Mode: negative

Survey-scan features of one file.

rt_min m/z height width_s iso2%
0.71 274.959 1.3e2 4 -
0.71 500.923 1.2e2 3 -
0.71 518.896 5.8e1 3 -
0.72 272.961 3.2e2 5 -
0.72 288.938 2.0e2 4 -
0.72 174.957 1.4e2 4 -
0.72 273.963 1.2e2 4 -
0.72 402.918 1.1e2 3 -
0.72 516.898 8.9e1 3 -
0.72 501.921 6.8e1 3 -
0.73 114.988 2.0e2 5 -
0.75 158.978 4.3e2 5 19
0.76 242.941 4.1e2 2 -
0.76 326.904 3.3e2 2 -
0.76 410.866 3.0e2 2 -
0.76 412.867 1.3e2 3 -
0.76 662.749 8.1e1 3 -
0.76 578.790 7.5e1 3 -
0.77 145.931 8.7e1 3 -
0.77 702.716 5.6e1 2 -
0.78 296.882 1.4e3 3 -
0.78 380.844 1.2e3 3 -
0.78 548.768 9.6e2 3 -
0.78 464.805 9.4e2 3 41
0.78 632.730 8.1e2 3 -
0.78 716.691 7.9e2 3 -
0.78 800.650 7.0e2 2 -
0.78 884.613 5.1e2 3 -
0.78 802.654 4.7e2 2 -
0.78 718.692 4.4e2 3 -
0.78 212.923 4.3e2 4 -
0.78 634.727 3.9e2 3 -
0.78 382.845 3.8e2 3 -
0.78 1052.536 3.5e2 2 -
0.78 298.884 3.4e2 3 -
0.78 968.578 3.3e2 2 -
0.78 1136.501 2.7e2 3 -
0.78 112.987 2.1e2 3 -
0.78 1056.538 1.6e2 3 -
0.78 448.830 1.3e2 2 -
